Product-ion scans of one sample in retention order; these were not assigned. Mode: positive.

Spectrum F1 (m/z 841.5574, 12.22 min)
| m/z | rel. int. |
|---|---|
| 146.1133 | 4 |
| 184.0746 | 11 |
| 277.1855 | 4 |
| 303.2408 | 3 |
| 324.2112 | 5 |
| 332.1266 | 4 |
| 353.2646 | 4 |
| 373.1136 | 3 |
| 425.3356 | 5 |
| 463.8611 | 4 |
| 543.3022 | 3 |
| 549.2502 | 3 |
| 555.2646 | 4 |
| 623.2840 | 6 |
| 623.4343 | 4 |
| 629.3987 | 4 |
| 657.5795 | 4 |
| 679.3961 | 3 |
| 823.5643 | 4 |
| 824.5637 | 4 |
| 827.5543 | 3 |
| 837.5496 | 5 |
| 838.5198 | 5 |
| 838.5950 | 11 |
| 839.5553 | 7 |
| 839.6520 | 7 |
| 841.5627 | 100 |

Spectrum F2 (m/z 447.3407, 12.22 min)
| m/z | rel. int. |
|---|---|
| 109.1050 | 3 |
| 139.0773 | 2 |
| 147.1156 | 2 |
| 149.0971 | 2 |
| 168.0593 | 2 |
| 179.1052 | 2 |
| 185.0901 | 3 |
| 203.1860 | 3 |
| 215.1797 | 3 |
| 352.3434 | 2 |
| 388.3497 | 3 |
| 445.3160 | 2 |
| 445.3443 | 3 |
| 445.4055 | 3 |
| 447.3459 | 100 |

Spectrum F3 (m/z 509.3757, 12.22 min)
| m/z | rel. int. |
|---|---|
| 95.0870 | 4 |
| 123.1149 | 8 |
| 187.1195 | 6 |
| 192.1450 | 5 |
| 208.2108 | 3 |
| 254.2486 | 4 |
| 256.2629 | 4 |
| 279.1876 | 4 |
| 355.3422 | 5 |
| 490.4585 | 3 |
| 506.4107 | 4 |
| 507.3427 | 5 |
| 509.3816 | 100 |

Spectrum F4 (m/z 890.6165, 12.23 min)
| m/z | rel. int. |
|---|---|
| 137.0952 | 4 |
| 146.1177 | 5 |
| 157.1009 | 5 |
| 165.1178 | 5 |
| 187.1141 | 4 |
| 187.1467 | 5 |
| 227.2019 | 6 |
| 239.2316 | 3 |
| 266.0742 | 4 |
| 283.2642 | 3 |
| 331.1270 | 4 |
| 403.2231 | 7 |
| 427.3026 | 4 |
| 439.2318 | 4 |
| 533.2540 | 6 |
| 534.2606 | 4 |
| 535.2610 | 6 |
| 536.2823 | 4 |
| 565.3910 | 4 |
| 606.2875 | 12 |
| 607.2894 | 10 |
| 607.3654 | 5 |
| 608.2907 | 14 |
| 609.3004 | 18 |
| 610.2742 | 5 |
| 615.4673 | 4 |
| 857.7004 | 4 |
| 869.6430 | 4 |
| 873.7200 | 4 |
| 885.6100 | 5 |
| 886.5890 | 29 |
| 887.5154 | 8 |
| 887.5976 | 27 |
| 888.4969 | 6 |
| 888.6007 | 8 |
| 890.6260 | 100 |

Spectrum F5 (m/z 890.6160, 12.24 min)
| m/z | rel. int. |
|---|---|
| 146.1160 | 7 |
| 169.1156 | 5 |
| 169.1363 | 5 |
| 184.0700 | 4 |
| 219.0937 | 5 |
| 227.1944 | 8 |
| 306.1282 | 5 |
| 313.1082 | 3 |
| 351.3094 | 4 |
| 435.4583 | 4 |
| 489.3231 | 5 |
| 506.2789 | 4 |
| 533.2655 | 5 |
| 534.2505 | 13 |
| 535.2641 | 9 |
| 549.2420 | 9 |
| 552.3903 | 5 |
| 581.2382 | 5 |
| 593.4011 | 4 |
| 606.2850 | 5 |
| 607.2900 | 16 |
| 608.2881 | 19 |
| 609.2968 | 14 |
| 619.4653 | 5 |
| 718.4175 | 3 |
| 870.6285 | 3 |
| 885.5891 | 4 |
| 886.5887 | 35 |
| 887.0499 | 5 |
| 887.5916 | 36 |
| 887.7723 | 3 |
| 888.5852 | 7 |
| 890.6242 | 100 |

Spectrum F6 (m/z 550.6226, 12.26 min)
| m/z | rel. int. |
|---|---|
| 95.0839 | 7 |
| 100.0837 | 5 |
| 105.0735 | 6 |
| 131.0836 | 9 |
| 135.0835 | 6 |
| 159.1153 | 4 |
| 256.2687 | 5 |
| 272.1084 | 5 |
| 273.2622 | 6 |
| 278.2459 | 9 |
| 282.2804 | 4 |
| 291.0596 | 6 |
| 296.3426 | 9 |
| 298.3447 | 10 |
| 299.3528 | 4 |
| 311.2843 | 4 |
| 312.3008 | 6 |
| 397.2951 | 6 |
| 433.3682 | 5 |
| 493.2817 | 7 |
| 506.3627 | 6 |
| 516.4787 | 6 |
| 517.4882 | 6 |
| 532.4294 | 5 |
| 533.5046 | 7 |
| 534.4788 | 16 |
| 535.4998 | 6 |
| 548.3921 | 8 |
| 550.6273 | 100 |

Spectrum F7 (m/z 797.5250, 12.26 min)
| m/z | rel. int. |
|---|---|
| 95.0491 | 5 |
| 95.0801 | 6 |
| 119.0868 | 4 |
| 132.0990 | 6 |
| 146.1184 | 9 |
| 159.1141 | 4 |
| 181.0500 | 5 |
| 184.0720 | 23 |
| 185.0798 | 4 |
| 227.2115 | 4 |
| 236.1531 | 6 |
| 259.1739 | 4 |
| 270.2462 | 4 |
| 276.2678 | 5 |
| 286.1852 | 4 |
| 311.2581 | 7 |
| 316.1591 | 5 |
| 333.1750 | 4 |
| 369.3072 | 4 |
| 435.1330 | 4 |
| 495.2900 | 10 |
| 500.3935 | 5 |
| 501.4019 | 7 |
| 514.3705 | 5 |
| 535.2726 | 4 |
| 536.2855 | 4 |
| 543.2851 | 4 |
| 554.4173 | 7 |
| 578.5665 | 4 |
| 601.5518 | 4 |
| 620.5675 | 4 |
| 694.5170 | 4 |
| 794.5892 | 4 |
| 795.5181 | 10 |
| 795.6978 | 4 |
| 797.5355 | 100 |

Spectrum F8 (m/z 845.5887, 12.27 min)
| m/z | rel. int. |
|---|---|
| 95.0511 | 4 |
| 133.1031 | 4 |
| 219.1010 | 4 |
| 227.1998 | 3 |
| 283.1154 | 4 |
| 330.1506 | 5 |
| 347.7206 | 5 |
| 390.1637 | 5 |
| 514.7636 | 4 |
| 517.4144 | 5 |
| 519.3695 | 6 |
| 605.2679 | 3 |
| 669.4305 | 3 |
| 739.4383 | 3 |
| 841.5723 | 7 |
| 842.5659 | 13 |
| 843.4257 | 4 |
| 843.4899 | 3 |
| 843.5748 | 15 |
| 843.6707 | 5 |
| 844.0227 | 4 |
| 845.5991 | 100 |

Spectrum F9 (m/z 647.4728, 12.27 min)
| m/z | rel. int. |
|---|---|
| 119.0835 | 5 |
| 125.0989 | 8 |
| 135.1174 | 9 |
| 149.1269 | 6 |
| 161.1360 | 6 |
| 185.1578 | 8 |
| 209.1212 | 5 |
| 209.1909 | 6 |
| 255.2322 | 6 |
| 266.2434 | 5 |
| 310.1628 | 6 |
| 310.2310 | 5 |
| 311.2220 | 7 |
| 327.2840 | 7 |
| 362.3384 | 7 |
| 377.3214 | 5 |
| 390.1943 | 5 |
| 423.2001 | 8 |
| 433.8148 | 7 |
| 451.2664 | 5 |
| 474.3144 | 6 |
| 535.3225 | 27 |
| 535.3793 | 8 |
| 547.4108 | 6 |
| 589.4265 | 5 |
| 592.4901 | 5 |
| 608.4178 | 6 |
| 630.6255 | 5 |
| 643.4844 | 7 |
| 644.4679 | 6 |
| 644.5439 | 15 |
| 645.4293 | 7 |
| 645.4787 | 26 |
| 647.4804 | 100 |

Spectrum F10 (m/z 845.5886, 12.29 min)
| m/z | rel. int. |
|---|---|
| 108.0456 | 2 |
| 133.1018 | 2 |
| 137.1008 | 2 |
| 161.0916 | 2 |
| 184.0737 | 4 |
| 185.0784 | 2 |
| 204.1426 | 2 |
| 220.1061 | 2 |
| 227.1996 | 6 |
| 228.2053 | 4 |
| 229.2058 | 2 |
| 265.1732 | 2 |
| 296.1307 | 2 |
| 313.2763 | 2 |
| 323.2238 | 2 |
| 331.2212 | 2 |
| 345.2070 | 2 |
| 349.2503 | 2 |
| 383.2941 | 2 |
| 503.3514 | 2 |
| 534.2540 | 2 |
| 536.1971 | 1 |
| 536.2717 | 2 |
| 547.2333 | 2 |
| 634.4085 | 1 |
| 824.5446 | 2 |
| 827.5104 | 2 |
| 841.5683 | 2 |
| 841.6328 | 6 |
| 842.5672 | 5 |
| 842.6343 | 5 |
| 843.4959 | 2 |
| 843.5609 | 6 |
| 843.6324 | 4 |
| 843.7469 | 2 |
| 845.5961 | 100 |

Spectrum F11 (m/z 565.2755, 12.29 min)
| m/z | rel. int. |
|---|---|
| 123.0365 | 5 |
| 149.0206 | 7 |
| 165.0956 | 6 |
| 237.1126 | 4 |
| 281.2075 | 15 |
| 282.2143 | 5 |
| 282.2792 | 5 |
| 296.2610 | 4 |
| 312.2562 | 4 |
| 377.3021 | 5 |
| 407.2419 | 13 |
| 420.2281 | 6 |
| 435.1803 | 6 |
| 436.1766 | 7 |
| 436.2221 | 4 |
| 439.3431 | 4 |
| 449.2041 | 9 |
| 450.1969 | 5 |
| 461.3264 | 8 |
| 463.2108 | 13 |
| 464.2132 | 12 |
| 475.2119 | 31 |
| 476.2180 | 17 |
| 477.2296 | 8 |
| 491.2423 | 4 |
| 508.2239 | 5 |
| 519.2419 | 7 |
| 537.2552 | 6 |
| 538.2773 | 6 |
| 546.4591 | 5 |
| 546.4960 | 5 |
| 562.4960 | 4 |
| 562.5347 | 6 |
| 563.4612 | 7 |
| 563.5209 | 7 |
| 565.2815 | 100 |

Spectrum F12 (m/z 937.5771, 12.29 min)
| m/z | rel. int. |
|---|---|
| 137.0959 | 6 |
| 137.1333 | 4 |
| 161.1350 | 4 |
| 167.0993 | 4 |
| 177.1243 | 4 |
| 221.1505 | 6 |
| 255.2371 | 3 |
| 287.0981 | 3 |
| 313.2722 | 5 |
| 332.3152 | 4 |
| 388.2758 | 3 |
| 455.2744 | 3 |
| 497.3037 | 5 |
| 535.2727 | 7 |
| 579.2591 | 6 |
| 580.2579 | 3 |
| 581.2642 | 4 |
| 608.2571 | 4 |
| 621.3649 | 4 |
| 638.4412 | 5 |
| 644.2131 | 4 |
| 654.3251 | 4 |
| 659.3643 | 18 |
| 660.3592 | 7 |
| 681.3514 | 10 |
| 682.3513 | 4 |
| 715.1193 | 4 |
| 775.5311 | 4 |
| 897.6390 | 3 |
| 932.0384 | 3 |
| 933.5864 | 7 |
| 934.5924 | 5 |
| 934.7134 | 5 |
| 935.5704 | 4 |
| 935.6025 | 4 |
| 937.5873 | 100 |

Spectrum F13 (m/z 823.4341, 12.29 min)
| m/z | rel. int. |
|---|---|
| 119.0868 | 7 |
| 119.1237 | 5 |
| 137.0560 | 5 |
| 184.0718 | 8 |
| 198.1180 | 5 |
| 209.0825 | 7 |
| 227.1998 | 15 |
| 228.2033 | 5 |
| 235.1979 | 5 |
| 271.1673 | 8 |
| 289.1799 | 5 |
| 315.0945 | 5 |
| 316.1864 | 6 |
| 461.2408 | 5 |
| 477.3123 | 6 |
| 507.2652 | 6 |
| 508.2731 | 5 |
| 510.8531 | 5 |
| 517.2693 | 7 |
| 518.2655 | 6 |
| 525.2341 | 5 |
| 534.1506 | 5 |
| 534.2644 | 6 |
| 535.2702 | 71 |
| 536.2750 | 12 |
| 537.2805 | 12 |
| 671.3608 | 7 |
| 723.4242 | 5 |
| 819.5471 | 6 |
| 819.5874 | 8 |
| 820.5447 | 14 |
| 820.5994 | 12 |
| 821.0114 | 7 |
| 821.5342 | 9 |
| 821.6248 | 5 |
| 823.4442 | 100 |

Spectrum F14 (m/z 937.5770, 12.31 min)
| m/z | rel. int. |
|---|---|
| 114.0920 | 2 |
| 146.1152 | 5 |
| 162.0553 | 2 |
| 191.1126 | 2 |
| 227.2005 | 4 |
| 262.1151 | 3 |
| 307.2326 | 3 |
| 313.2758 | 6 |
| 317.8968 | 2 |
| 346.1943 | 2 |
| 398.7484 | 2 |
| 441.2838 | 2 |
| 453.3287 | 2 |
| 499.2946 | 3 |
| 566.2550 | 3 |
| 579.2625 | 6 |
| 580.2723 | 3 |
| 581.2360 | 3 |
| 601.2288 | 3 |
| 602.1811 | 2 |
| 608.2481 | 3 |
| 618.3152 | 2 |
| 654.3027 | 2 |
| 659.2847 | 2 |
| 659.3618 | 20 |
| 660.3637 | 5 |
| 661.3646 | 3 |
| 681.3397 | 4 |
| 699.4842 | 3 |
| 711.4846 | 2 |
| 775.5350 | 3 |
| 933.5873 | 3 |
| 933.6075 | 2 |
| 933.6818 | 3 |
| 934.4683 | 2 |
| 937.5862 | 100 |

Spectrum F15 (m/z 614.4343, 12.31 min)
| m/z | rel. int. |
|---|---|
| 110.0560 | 8 |
| 114.0570 | 7 |
| 174.1049 | 5 |
| 175.1483 | 5 |
| 211.1394 | 5 |
| 257.0670 | 5 |
| 262.1537 | 6 |
| 265.1764 | 6 |
| 269.2271 | 5 |
| 278.2505 | 4 |
| 286.2180 | 5 |
| 296.2617 | 4 |
| 310.2695 | 5 |
| 345.2419 | 4 |
| 372.1916 | 6 |
| 390.1910 | 18 |
| 491.1991 | 4 |
| 502.3123 | 25 |
| 503.3138 | 16 |
| 504.3135 | 4 |
| 523.1849 | 5 |
| 558.3853 | 5 |
| 593.4647 | 4 |
| 596.5239 | 5 |
| 597.5358 | 4 |
| 611.4435 | 6 |
| 612.3259 | 4 |
| 612.4163 | 4 |
| 612.4711 | 6 |
| 612.5446 | 7 |
| 612.6141 | 4 |
| 614.4380 | 100 |

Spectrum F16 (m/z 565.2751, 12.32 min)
| m/z | rel. int. |
|---|---|
| 128.1035 | 9 |
| 137.0989 | 8 |
| 139.1323 | 7 |
| 149.0228 | 15 |
| 189.9843 | 8 |
| 221.1488 | 11 |
| 237.1087 | 24 |
| 256.1175 | 7 |
| 262.2567 | 8 |
| 281.2098 | 11 |
| 282.2764 | 10 |
| 287.1380 | 13 |
| 327.3076 | 8 |
| 407.2384 | 77 |
| 408.2406 | 13 |
| 435.1819 | 7 |
| 447.2090 | 9 |
| 449.1848 | 9 |
| 449.2209 | 12 |
| 461.3239 | 33 |
| 463.2084 | 17 |
| 464.2202 | 7 |
| 475.2070 | 37 |
| 476.2214 | 10 |
| 477.2262 | 7 |
| 478.2279 | 9 |
| 537.2468 | 9 |
| 544.5021 | 16 |
| 547.4794 | 8 |
| 562.3947 | 14 |
| 562.5184 | 35 |
| 563.3108 | 18 |
| 563.3932 | 13 |
| 563.4586 | 17 |
| 563.5212 | 9 |
| 565.2793 | 100 |

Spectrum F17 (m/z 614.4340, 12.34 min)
| m/z | rel. int. |
|---|---|
| 113.0944 | 5 |
| 118.1229 | 7 |
| 136.1156 | 7 |
| 171.1199 | 7 |
| 204.1431 | 6 |
| 223.7681 | 7 |
| 227.1785 | 7 |
| 280.2593 | 5 |
| 285.2363 | 7 |
| 287.1575 | 7 |
| 313.1452 | 8 |
| 315.1851 | 6 |
| 315.2385 | 5 |
| 337.2480 | 6 |
| 339.1552 | 5 |
| 357.2230 | 7 |
| 385.2333 | 8 |
| 386.2501 | 5 |
| 390.1898 | 9 |
| 405.3694 | 7 |
| 419.0791 | 8 |
| 502.3124 | 35 |
| 503.3165 | 14 |
| 504.3197 | 8 |
| 524.1893 | 5 |
| 539.2265 | 6 |
| 569.2351 | 8 |
| 574.3093 | 5 |
| 577.2467 | 13 |
| 594.3944 | 6 |
| 596.4266 | 5 |
| 600.4810 | 6 |
| 611.4584 | 11 |
| 611.5323 | 6 |
| 612.4617 | 8 |
| 614.4382 | 100 |

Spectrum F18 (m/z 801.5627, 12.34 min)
| m/z | rel. int. |
|---|---|
| 119.0837 | 2 |
| 132.0987 | 3 |
| 133.1030 | 2 |
| 184.0498 | 3 |
| 184.0728 | 9 |
| 185.0835 | 3 |
| 221.1192 | 3 |
| 227.1941 | 4 |
| 228.2039 | 3 |
| 235.2161 | 3 |
| 264.2658 | 2 |
| 288.6862 | 4 |
| 293.0980 | 2 |
| 323.1183 | 2 |
| 325.0852 | 2 |
| 379.2510 | 3 |
| 405.1495 | 2 |
| 491.3735 | 2 |
| 629.4225 | 3 |
| 753.5818 | 2 |
| 757.5582 | 2 |
| 782.5791 | 2 |
| 797.5235 | 3 |
| 797.6253 | 4 |
| 798.4835 | 4 |
| 798.5593 | 3 |
| 798.6336 | 3 |
| 798.7826 | 3 |
| 799.4716 | 3 |
| 799.5449 | 5 |
| 799.6503 | 8 |
| 800.0142 | 6 |
| 801.5698 | 100 |

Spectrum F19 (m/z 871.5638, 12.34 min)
| m/z | rel. int. |
|---|---|
| 136.1120 | 5 |
| 146.1228 | 6 |
| 159.1141 | 7 |
| 256.1713 | 7 |
| 309.2933 | 5 |
| 311.3213 | 7 |
| 339.2686 | 7 |
| 405.2304 | 8 |
| 407.2588 | 7 |
| 435.2283 | 7 |
| 461.2271 | 5 |
| 481.2498 | 5 |
| 505.2707 | 5 |
| 514.9111 | 6 |
| 533.2558 | 33 |
| 534.2607 | 10 |
| 535.2707 | 6 |
| 550.4603 | 5 |
| 592.2661 | 35 |
| 593.2750 | 100 |
| 594.2805 | 27 |
| 595.2876 | 9 |
| 597.4465 | 7 |
| 656.4719 | 5 |
| 774.5643 | 6 |
| 808.6173 | 8 |
| 855.5241 | 9 |
| 867.5629 | 10 |
| 867.6874 | 5 |
| 868.6059 | 12 |
| 868.7065 | 8 |
| 868.8163 | 8 |
| 869.4078 | 5 |
| 869.4662 | 8 |
| 869.5549 | 8 |
| 871.5696 | 58 |

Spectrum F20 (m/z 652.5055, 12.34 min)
| m/z | rel. int. |
|---|---|
| 117.0895 | 4 |
| 125.0951 | 4 |
| 133.1072 | 4 |
| 137.0945 | 5 |
| 140.1405 | 7 |
| 149.0771 | 5 |
| 163.0771 | 5 |
| 165.1283 | 4 |
| 173.1013 | 6 |
| 251.1016 | 4 |
| 252.1556 | 5 |
| 257.2450 | 3 |
| 265.1440 | 5 |
| 269.0988 | 6 |
| 309.3103 | 6 |
| 354.2957 | 7 |
| 370.2615 | 7 |
| 397.1479 | 5 |
| 428.3228 | 5 |
| 446.3554 | 3 |
| 479.1614 | 5 |
| 583.5502 | 4 |
| 589.4239 | 3 |
| 608.5104 | 4 |
| 630.6223 | 4 |
| 632.5599 | 6 |
| 634.4916 | 8 |
| 637.5568 | 5 |
| 648.4615 | 11 |
| 649.0264 | 4 |
| 649.4922 | 7 |
| 650.4502 | 12 |
| 650.5441 | 7 |
| 650.6414 | 4 |
| 650.9289 | 8 |
| 652.5109 | 100 |

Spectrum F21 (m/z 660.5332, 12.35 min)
| m/z | rel. int. |
|---|---|
| 100.0385 | 12 |
| 101.1130 | 9 |
| 118.0538 | 12 |
| 123.0674 | 6 |
| 144.0365 | 5 |
| 191.1126 | 5 |
| 197.1853 | 7 |
| 205.2010 | 6 |
| 222.2145 | 7 |
| 223.2210 | 7 |
| 250.2137 | 6 |
| 251.2312 | 9 |
| 265.2401 | 6 |
| 293.2094 | 6 |
| 301.2210 | 5 |
| 310.2357 | 12 |
| 311.2244 | 30 |
| 312.2258 | 6 |
| 314.2987 | 10 |
| 328.2473 | 11 |
| 329.2511 | 6 |
| 349.1964 | 12 |
| 405.2271 | 6 |
| 552.3551 | 5 |
| 567.4153 | 8 |
| 606.4975 | 6 |
| 607.5264 | 12 |
| 625.5164 | 13 |
| 642.5348 | 18 |
| 643.5380 | 10 |
| 657.4675 | 10 |
| 657.5381 | 7 |
| 658.1877 | 6 |
| 658.5563 | 7 |
| 658.6138 | 7 |
| 660.5403 | 100 |

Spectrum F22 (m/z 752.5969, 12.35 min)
| m/z | rel. int. |
|---|---|
| 137.0980 | 13 |
| 144.1024 | 9 |
| 149.1378 | 9 |
| 159.1176 | 9 |
| 162.1084 | 9 |
| 163.0756 | 14 |
| 181.0498 | 17 |
| 184.0725 | 29 |
| 207.0676 | 9 |
| 209.0783 | 11 |
| 235.0588 | 15 |
| 236.1504 | 17 |
| 237.1494 | 11 |
| 253.0689 | 49 |
| 254.0728 | 12 |
| 313.2732 | 34 |
| 314.2757 | 13 |
| 383.2132 | 9 |
| 384.2178 | 14 |
| 474.3781 | 29 |
| 475.3896 | 9 |
| 495.3323 | 17 |
| 496.3605 | 20 |
| 498.3898 | 9 |
| 500.3795 | 11 |
| 514.3680 | 22 |
| 535.2739 | 10 |
| 607.4658 | 26 |
| 608.4736 | 11 |
| 734.5872 | 18 |
| 735.5438 | 9 |
| 748.4944 | 9 |
| 749.4921 | 14 |
| 749.5646 | 9 |
| 750.5794 | 21 |
| 752.5984 | 100 |

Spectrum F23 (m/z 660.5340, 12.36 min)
| m/z | rel. int. |
|---|---|
| 100.0386 | 11 |
| 107.0870 | 12 |
| 109.1012 | 9 |
| 118.0492 | 8 |
| 121.0978 | 10 |
| 123.0428 | 6 |
| 123.1149 | 7 |
| 131.0855 | 10 |
| 133.1015 | 7 |
| 147.0822 | 7 |
| 179.1801 | 7 |
| 197.1901 | 13 |
| 222.2206 | 12 |
| 239.1760 | 7 |
| 263.1563 | 7 |
| 264.2335 | 14 |
| 265.2183 | 10 |
| 266.2529 | 6 |
| 275.1983 | 10 |
| 292.2272 | 27 |
| 293.2132 | 24 |
| 294.2173 | 8 |
| 310.2371 | 28 |
| 311.2229 | 51 |
| 312.2254 | 16 |
| 314.3055 | 9 |
| 328.2499 | 24 |
| 338.3082 | 8 |
| 346.2557 | 13 |
| 347.2590 | 9 |
| 624.5134 | 15 |
| 642.5349 | 15 |
| 643.5320 | 10 |
| 657.4663 | 9 |
| 657.5593 | 7 |
| 660.5415 | 100 |

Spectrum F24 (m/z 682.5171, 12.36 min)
| m/z | rel. int. |
|---|---|
| 109.1004 | 5 |
| 188.1058 | 5 |
| 193.1583 | 6 |
| 218.1572 | 5 |
| 246.1630 | 5 |
| 326.3098 | 6 |
| 358.2352 | 5 |
| 365.2021 | 4 |
| 368.2432 | 4 |
| 383.7868 | 5 |
| 391.2610 | 7 |
| 409.2824 | 4 |
| 419.2274 | 5 |
| 421.3103 | 4 |
| 431.3286 | 4 |
| 458.2922 | 3 |
| 465.3278 | 3 |
| 473.3286 | 5 |
| 495.2569 | 4 |
| 513.3303 | 4 |
| 519.1824 | 3 |
| 521.3717 | 5 |
| 535.2674 | 18 |
| 536.2715 | 4 |
| 537.2244 | 6 |
| 549.3556 | 4 |
| 582.4626 | 5 |
| 593.2290 | 4 |
| 625.1849 | 5 |
| 665.5228 | 5 |
| 678.4940 | 6 |
| 679.4474 | 6 |
| 679.5032 | 5 |
| 680.4369 | 5 |
| 680.5549 | 8 |
| 682.5218 | 100 |

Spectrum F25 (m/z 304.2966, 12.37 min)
| m/z | rel. int. |
|---|---|
| 91.0540 | 6 |
| 212.2341 | 9 |
| 213.2396 | 5 |
| 304.2993 | 100 |

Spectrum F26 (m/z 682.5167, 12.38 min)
| m/z | rel. int. |
|---|---|
| 112.0261 | 4 |
| 133.1007 | 7 |
| 137.0991 | 3 |
| 139.1068 | 4 |
| 157.1101 | 3 |
| 184.1392 | 5 |
| 188.1387 | 4 |
| 206.1597 | 3 |
| 239.1493 | 5 |
| 255.1462 | 3 |
| 262.2492 | 3 |
| 303.2511 | 4 |
| 333.3607 | 3 |
| 335.1971 | 5 |
| 342.1841 | 4 |
| 354.2265 | 4 |
| 368.2476 | 5 |
| 396.2454 | 4 |
| 407.1933 | 3 |
| 410.2683 | 3 |
| 430.3581 | 3 |
| 447.3363 | 4 |
| 535.2689 | 28 |
| 536.2691 | 10 |
| 593.2230 | 3 |
| 620.5185 | 5 |
| 621.5114 | 4 |
| 665.5122 | 7 |
| 679.4732 | 4 |
| 679.5240 | 3 |
| 679.5473 | 5 |
| 679.9874 | 3 |
| 680.4989 | 4 |
| 680.5828 | 5 |
| 680.6525 | 4 |
| 682.5227 | 100 |

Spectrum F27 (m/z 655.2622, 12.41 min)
| m/z | rel. int. |
|---|---|
| 139.0363 | 5 |
| 187.1469 | 4 |
| 197.1912 | 5 |
| 293.2142 | 4 |
| 310.2351 | 5 |
| 311.2238 | 11 |
| 328.2444 | 7 |
| 346.2598 | 4 |
| 460.2261 | 4 |
| 493.1797 | 5 |
| 494.1799 | 6 |
| 495.1919 | 8 |
| 520.2359 | 4 |
| 521.2241 | 4 |
| 559.2703 | 18 |
| 560.2738 | 8 |
| 561.2859 | 5 |
| 562.2758 | 4 |
| 567.2169 | 8 |
| 568.2230 | 4 |
| 581.2319 | 11 |
| 591.2936 | 5 |
| 592.3045 | 6 |
| 595.2470 | 54 |
| 596.2510 | 25 |
| 597.2435 | 20 |
| 598.2516 | 11 |
| 619.2883 | 5 |
| 620.3014 | 6 |
| 624.5220 | 4 |
| 627.2341 | 6 |
| 629.2368 | 4 |
| 642.5335 | 8 |
| 652.5110 | 19 |
| 653.5106 | 15 |
| 655.2694 | 100 |

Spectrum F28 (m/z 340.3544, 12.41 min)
| m/z | rel. int. |
|---|---|
| 100.0723 | 5 |
| 102.0874 | 5 |
| 139.1125 | 4 |
| 226.2294 | 6 |
| 256.2623 | 8 |
| 338.3392 | 15 |
| 340.3587 | 100 |

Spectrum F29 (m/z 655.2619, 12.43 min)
| m/z | rel. int. |
|---|---|
| 310.2397 | 4 |
| 311.2217 | 5 |
| 459.2222 | 7 |
| 460.2247 | 3 |
| 474.2320 | 3 |
| 494.1853 | 6 |
| 495.1929 | 6 |
| 496.1959 | 3 |
| 497.1955 | 3 |
| 507.1925 | 3 |
| 521.2094 | 3 |
| 533.2541 | 3 |
| 539.1794 | 3 |
| 559.2723 | 16 |
| 560.2806 | 5 |
| 561.2780 | 4 |
| 567.2177 | 5 |
| 568.2069 | 3 |
| 581.2264 | 3 |
| 583.2350 | 3 |
| 591.2935 | 5 |
| 595.2471 | 50 |
| 596.2516 | 25 |
| 597.2451 | 20 |
| 598.2464 | 7 |
| 609.2305 | 3 |
| 619.3033 | 3 |
| 620.2982 | 6 |
| 621.2978 | 5 |
| 627.2445 | 3 |
| 629.2328 | 3 |
| 642.5277 | 3 |
| 652.5167 | 8 |
| 652.6115 | 3 |
| 653.5046 | 5 |
| 655.2710 | 100 |

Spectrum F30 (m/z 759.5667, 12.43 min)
| m/z | rel. int. |
|---|---|
| 189.1247 | 2 |
| 306.1315 | 3 |
| 336.2181 | 2 |
| 392.2915 | 2 |
| 423.1995 | 2 |
| 448.3408 | 2 |
| 482.3760 | 2 |
| 494.3415 | 2 |
| 517.3202 | 2 |
| 535.3229 | 7 |
| 536.3228 | 2 |
| 604.4581 | 2 |
| 647.4503 | 23 |
| 648.4499 | 8 |
| 650.4644 | 3 |
| 757.5450 | 84 |
| 757.6375 | 5 |
| 759.5724 | 100 |

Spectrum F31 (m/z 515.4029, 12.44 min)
| m/z | rel. int. |
|---|---|
| 105.0667 | 2 |
| 106.0743 | 3 |
| 173.1015 | 3 |
| 179.1429 | 3 |
| 193.1198 | 35 |
| 194.1221 | 10 |
| 237.1094 | 56 |
| 238.1109 | 6 |
| 414.3768 | 2 |
| 424.2110 | 2 |
| 447.2181 | 2 |
| 471.4157 | 4 |
| 512.4932 | 2 |
| 513.2388 | 2 |
| 513.4011 | 3 |
| 515.4062 | 100 |

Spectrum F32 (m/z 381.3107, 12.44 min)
| m/z | rel. int. |
|---|---|
| 109.1014 | 5 |
| 119.0869 | 4 |
| 121.0641 | 3 |
| 124.0934 | 4 |
| 143.0845 | 10 |
| 157.0997 | 6 |
| 164.1509 | 4 |
| 170.1064 | 8 |
| 171.1139 | 5 |
| 173.0963 | 4 |
| 173.1342 | 5 |
| 174.1047 | 4 |
| 183.1164 | 5 |
| 185.1319 | 10 |
| 189.0044 | 4 |
| 197.1301 | 3 |
| 199.1061 | 3 |
| 210.1324 | 5 |
| 210.8290 | 4 |
| 211.1505 | 5 |
| 214.1363 | 8 |
| 225.1646 | 5 |
| 228.1441 | 5 |
| 241.1605 | 3 |
| 253.1531 | 8 |
| 255.1747 | 5 |
| 260.1324 | 4 |
| 268.1839 | 4 |
| 293.2904 | 4 |
| 295.2383 | 3 |
| 335.2930 | 3 |
| 340.3630 | 5 |
| 358.7927 | 4 |
| 360.1011 | 4 |
| 363.3124 | 5 |
| 381.3157 | 100 |

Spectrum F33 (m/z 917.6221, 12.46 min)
| m/z | rel. int. |
|---|---|
| 144.1143 | 4 |
| 287.0993 | 5 |
| 305.1080 | 7 |
| 305.1449 | 3 |
| 307.1228 | 4 |
| 311.2968 | 6 |
| 333.0934 | 10 |
| 350.1317 | 3 |
| 351.1064 | 7 |
| 352.1071 | 5 |
| 426.3782 | 5 |
| 504.2556 | 3 |
| 507.3366 | 4 |
| 515.2543 | 3 |
| 532.2342 | 4 |
| 565.2349 | 4 |
| 566.2568 | 4 |
| 578.2817 | 4 |
| 579.2554 | 11 |
| 580.2502 | 3 |
| 591.2587 | 9 |
| 592.2596 | 4 |
| 637.4092 | 4 |
| 638.3030 | 4 |
| 639.2921 | 4 |
| 640.2874 | 5 |
| 745.4854 | 8 |
| 802.5740 | 4 |
| 857.6080 | 15 |
| 858.6210 | 8 |
| 859.6100 | 5 |
| 914.5929 | 6 |
| 914.6758 | 9 |
| 915.6054 | 14 |
| 915.6667 | 8 |
| 917.6332 | 100 |

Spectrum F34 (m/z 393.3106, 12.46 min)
| m/z | rel. int. |
|---|---|
| 121.0607 | 7 |
| 125.1322 | 5 |
| 134.1001 | 6 |
| 135.1135 | 6 |
| 149.0213 | 8 |
| 155.0868 | 6 |
| 224.1565 | 13 |
| 227.1995 | 7 |
| 235.1491 | 8 |
| 243.1702 | 7 |
| 253.1515 | 5 |
| 254.1653 | 5 |
| 268.1815 | 28 |
| 269.1813 | 14 |
| 274.1147 | 7 |
| 345.6543 | 7 |
| 391.1926 | 9 |
| 393.3152 | 100 |

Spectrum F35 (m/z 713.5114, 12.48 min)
| m/z | rel. int. |
|---|---|
| 104.1066 | 2 |
| 131.0699 | 2 |
| 134.0950 | 2 |
| 137.0972 | 2 |
| 144.0760 | 2 |
| 147.1237 | 2 |
| 148.1338 | 2 |
| 175.1291 | 3 |
| 177.0889 | 3 |
| 195.8039 | 2 |
| 214.1480 | 2 |
| 215.1378 | 2 |
| 227.2026 | 3 |
| 267.0884 | 2 |
| 273.1752 | 2 |
| 293.0956 | 2 |
| 301.0136 | 2 |
| 317.2088 | 2 |
| 350.2019 | 2 |
| 389.2601 | 4 |
| 409.2854 | 2 |
| 448.3536 | 2 |
| 472.3503 | 3 |
| 474.3833 | 2 |
| 505.3651 | 2 |
| 513.3521 | 2 |
| 535.2687 | 3 |
| 634.9224 | 2 |
| 695.4918 | 2 |
| 709.5522 | 5 |
| 710.4500 | 3 |
| 710.5895 | 18 |
| 711.4038 | 3 |
| 711.5009 | 3 |
| 711.5922 | 22 |
| 713.5161 | 100 |

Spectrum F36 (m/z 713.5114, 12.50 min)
| m/z | rel. int. |
|---|---|
| 131.0849 | 1 |
| 133.0701 | 1 |
| 144.1009 | 2 |
| 147.1143 | 1 |
| 177.1255 | 1 |
| 185.0957 | 1 |
| 186.1246 | 3 |
| 219.1042 | 1 |
| 228.2009 | 3 |
| 256.2387 | 1 |
| 267.1787 | 1 |
| 345.1815 | 1 |
| 349.2617 | 2 |
| 362.2426 | 2 |
| 380.3194 | 2 |
| 435.2181 | 2 |
| 454.3531 | 3 |
| 459.3281 | 1 |
| 472.3622 | 1 |
| 473.3634 | 2 |
| 500.3950 | 1 |
| 502.3871 | 2 |
| 511.3527 | 1 |
| 535.2591 | 2 |
| 640.4283 | 1 |
| 702.1122 | 1 |
| 702.8503 | 1 |
| 709.4783 | 1 |
| 709.5378 | 2 |
| 709.5845 | 4 |
| 710.5222 | 3 |
| 710.5922 | 16 |
| 711.1146 | 1 |
| 711.5106 | 1 |
| 711.5946 | 12 |
| 713.5189 | 100 |

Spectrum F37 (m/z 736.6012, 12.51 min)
| m/z | rel. int. |
|---|---|
| 116.8469 | 8 |
| 133.0632 | 10 |
| 146.1198 | 12 |
| 148.0593 | 7 |
| 163.0794 | 11 |
| 180.1318 | 8 |
| 181.0510 | 18 |
| 181.0857 | 11 |
| 198.0399 | 7 |
| 207.0660 | 6 |
| 209.0837 | 8 |
| 235.0589 | 10 |
| 253.0699 | 31 |
| 267.2340 | 7 |
| 271.0781 | 27 |
| 274.2189 | 7 |
| 333.1992 | 6 |
| 383.2059 | 26 |
| 393.2658 | 7 |
| 395.2917 | 8 |
| 456.3743 | 6 |
| 474.3765 | 12 |
| 475.3790 | 8 |
| 480.3736 | 11 |
| 495.3275 | 7 |
| 498.3680 | 11 |
| 535.2609 | 16 |
| 622.3778 | 7 |
| 688.4166 | 6 |
| 725.9573 | 8 |
| 732.5764 | 7 |
| 733.5074 | 10 |
| 733.5793 | 32 |
| 734.5169 | 21 |
| 734.5841 | 33 |
| 736.6067 | 100 |

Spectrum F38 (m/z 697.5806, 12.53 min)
| m/z | rel. int. |
|---|---|
| 105.0702 | 15 |
| 134.0970 | 92 |
| 135.1005 | 12 |
| 186.1200 | 8 |
| 191.1431 | 9 |
| 207.1346 | 8 |
| 221.1284 | 8 |
| 252.2678 | 11 |
| 257.1770 | 8 |
| 264.2664 | 56 |
| 282.2759 | 10 |
| 283.1781 | 8 |
| 309.1603 | 9 |
| 347.6802 | 9 |
| 370.3110 | 17 |
| 398.3062 | 100 |
| 399.3094 | 30 |
| 400.3033 | 10 |
| 403.3276 | 8 |
| 459.2182 | 14 |
| 490.4979 | 8 |
| 497.4350 | 8 |
| 520.5078 | 37 |
| 535.2688 | 16 |
| 539.5258 | 9 |
| 620.2958 | 12 |
| 639.1906 | 13 |
| 642.1969 | 10 |
| 678.3391 | 8 |
| 682.5662 | 22 |
| 683.5609 | 24 |
| 694.4744 | 12 |
| 694.5591 | 21 |
| 695.4594 | 18 |
| 695.5126 | 11 |
| 697.5839 | 29 |

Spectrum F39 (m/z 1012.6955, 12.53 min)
| m/z | rel. int. |
|---|---|
| 130.0703 | 8 |
| 134.0999 | 8 |
| 149.1011 | 7 |
| 259.2076 | 5 |
| 291.1384 | 10 |
| 305.1464 | 7 |
| 309.2841 | 6 |
| 349.1286 | 22 |
| 361.1511 | 7 |
| 367.1411 | 9 |
| 368.1407 | 7 |
| 591.2735 | 7 |
| 601.3720 | 7 |
| 667.3250 | 7 |
| 672.4374 | 7 |
| 753.4092 | 5 |
| 840.5631 | 6 |
| 911.6147 | 7 |
| 952.6937 | 12 |
| 954.6942 | 6 |
| 1008.5845 | 7 |
| 1008.7135 | 5 |
| 1009.6003 | 14 |
| 1010.6188 | 12 |
| 1010.6985 | 7 |
| 1010.7453 | 8 |
| 1011.1518 | 6 |
| 1012.7067 | 100 |

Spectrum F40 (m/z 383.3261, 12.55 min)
| m/z | rel. int. |
|---|---|
| 97.0683 | 3 |
| 109.0629 | 10 |
| 111.1177 | 6 |
| 381.2844 | 3 |
| 381.3162 | 7 |
| 383.3293 | 100 |

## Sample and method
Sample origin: Cyanobacteria
Instrument: maXis
Preparation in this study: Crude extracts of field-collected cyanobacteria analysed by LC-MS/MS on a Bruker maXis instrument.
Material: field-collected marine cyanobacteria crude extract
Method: maXis LC-MS/MS
Project: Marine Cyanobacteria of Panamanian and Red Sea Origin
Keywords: cyanobacteria
Repository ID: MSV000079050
